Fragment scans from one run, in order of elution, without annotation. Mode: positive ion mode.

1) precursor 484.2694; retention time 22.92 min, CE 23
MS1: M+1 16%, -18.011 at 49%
above 25% of base peak: 52.5829 54.6901 62.6701 94.8811 115.5314 172.7343 235.5880 283.5323 484.2736

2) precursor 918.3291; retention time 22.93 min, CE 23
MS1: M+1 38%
above 25% of base peak: 206.0169 228.9711 305.2285

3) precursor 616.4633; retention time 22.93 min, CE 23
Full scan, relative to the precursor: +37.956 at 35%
above 25% of base peak: 141.9454 164.9208 171.1403 198.7644 202.0896 202.2579

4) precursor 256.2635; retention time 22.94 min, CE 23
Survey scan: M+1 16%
above 25% of base peak: 256.2633 | below 5%: 228.9683

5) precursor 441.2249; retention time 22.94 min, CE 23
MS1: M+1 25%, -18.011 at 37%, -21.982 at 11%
above 25% of base peak: 441.2242 | below 5%: 52.9274 88.9780 96.0172 202.0661 228.9607 228.9722 394.7578

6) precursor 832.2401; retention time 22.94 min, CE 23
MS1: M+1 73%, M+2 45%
above 25% of base peak: 299.0620 355.0695 | 5-25%: 164.9208 202.0894 221.0843 239.0946 251.8011 281.0517 326.1203 341.0187 365.0733 375.9144 415.0371 429.0899

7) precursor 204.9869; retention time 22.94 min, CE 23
above 25% of base peak: 88.9783 204.9868 | 5-25%: 46.0659 68.0207 80.9898 130.0344

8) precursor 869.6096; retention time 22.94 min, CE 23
above 25% of base peak: 232.1478 305.1500 497.8964 584.8276 708.5406 869.6098

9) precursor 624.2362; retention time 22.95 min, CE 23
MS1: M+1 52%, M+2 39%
above 25% of base peak: 65.9170 157.9481 164.9213 263.2326 409.6805

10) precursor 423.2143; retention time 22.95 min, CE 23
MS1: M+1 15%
above 25% of base peak: 423.2137 | 5-25%: 77.9653 228.9688 320.3095 326.9347 329.3835 383.8182 387.2230

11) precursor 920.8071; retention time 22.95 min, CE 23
above 25% of base peak: 162.8464 177.9128 475.9203 538.5876 609.6221 689.5258

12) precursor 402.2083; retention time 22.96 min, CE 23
above 25% of base peak: 81.6716 122.8439 172.5449 176.4932 202.0894 301.4404 349.1861

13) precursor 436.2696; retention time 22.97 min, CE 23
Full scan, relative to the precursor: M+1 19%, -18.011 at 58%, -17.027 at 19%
above 25% of base peak: 164.0189 175.1060 229.7841 320.9254 340.8697

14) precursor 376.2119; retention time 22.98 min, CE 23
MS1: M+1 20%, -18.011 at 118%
above 25% of base peak: 55.9566 62.9742 67.9424 68.9896 154.8145 179.1426 218.7877 228.9698 289.2191 376.2123

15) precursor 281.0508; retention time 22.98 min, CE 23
above 25% of base peak: 68.0902 113.9288 202.0895 281.0513

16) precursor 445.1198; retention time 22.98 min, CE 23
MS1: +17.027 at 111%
above 25% of base peak: 52.2703 58.1850 60.5955 68.9500 70.7912 74.0955 79.4223 95.5156 97.8520 101.7254 106.4421 179.5400

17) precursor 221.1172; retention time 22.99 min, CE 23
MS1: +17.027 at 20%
above 25% of base peak: 90.9769 221.1173 | 5-25%: 75.0492 153.8706

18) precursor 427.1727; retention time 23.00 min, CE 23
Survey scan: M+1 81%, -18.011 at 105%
above 25% of base peak: 202.0895 427.1727 | 5-25%: 53.9154 73.0645 88.9781 145.1124 347.0838

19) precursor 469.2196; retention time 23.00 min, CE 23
above 25% of base peak: 121.0376 202.0895 469.2199 | 5-25%: 105.9012 211.8432

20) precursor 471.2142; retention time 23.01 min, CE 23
above 25% of base peak: 471.2134 | 5-25%: 80.9299 80.9419 106.8705 121.9854 311.3063 317.1952 358.8512 361.0163 462.2418

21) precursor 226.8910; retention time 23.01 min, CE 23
above 25% of base peak: 60.0307 62.9895 90.9765 202.0895 226.8907

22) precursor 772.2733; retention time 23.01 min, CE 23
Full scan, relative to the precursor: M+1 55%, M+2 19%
above 25% of base peak: 80.9480 88.9782 202.0894 276.0746 407.7906 450.8605 484.8263 524.5247

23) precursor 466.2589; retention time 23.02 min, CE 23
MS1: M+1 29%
above 25% of base peak: 53.0483 54.0804 75.8962 88.9782 154.1349 337.0057 350.7162

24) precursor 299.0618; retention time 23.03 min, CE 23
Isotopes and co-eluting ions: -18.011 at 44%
above 25% of base peak: 225.1268 251.4511 270.8708

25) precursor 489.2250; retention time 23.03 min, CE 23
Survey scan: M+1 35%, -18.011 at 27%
above 25% of base peak: 489.2249 | 5-25%: 81.6194 137.7578 145.6987 202.0779 | below 5%: 54.2659 57.5228 60.2294 82.3610 117.6642 128.7672 319.0942 427.6296

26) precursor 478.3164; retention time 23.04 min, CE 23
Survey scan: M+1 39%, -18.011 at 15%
above 25% of base peak: 202.0781 228.9605 228.9765 | 5-25%: 129.1276 136.9373 158.9035 203.0822 212.2344 273.0335 463.7548 475.9459

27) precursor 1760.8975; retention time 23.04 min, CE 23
above 25% of base peak: 202.0780 228.9684 393.3774 1536.8192 1700.4976 | 5-25%: 569.5269 867.1151 1573.6107

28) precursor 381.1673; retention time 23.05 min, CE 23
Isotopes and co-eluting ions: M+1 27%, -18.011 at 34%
above 25% of base peak: 202.0776 381.1671 | 5-25%: 203.0833 | below 5%: 111.8671 177.9723

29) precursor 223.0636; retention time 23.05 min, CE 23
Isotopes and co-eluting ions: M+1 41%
above 25% of base peak: 202.0774 223.0641 | 5-25%: 161.1173 174.8844 203.0822

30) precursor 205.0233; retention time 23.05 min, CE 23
above 25% of base peak: 202.0779 205.0236 | 5-25%: 83.0913 88.9779 147.8248

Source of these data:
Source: Homo sapiens
Mass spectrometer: Thermo Orbitrap Exploris 240
Study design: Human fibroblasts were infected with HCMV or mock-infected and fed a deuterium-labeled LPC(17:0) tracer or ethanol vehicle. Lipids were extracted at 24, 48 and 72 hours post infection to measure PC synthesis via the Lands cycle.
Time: 48 hours post infection
Treatment: HCMV infection (TB40/E-GFP)
Material: cultured fibroblast cells
Strain: HFF-hTERT fibroblasts
Project: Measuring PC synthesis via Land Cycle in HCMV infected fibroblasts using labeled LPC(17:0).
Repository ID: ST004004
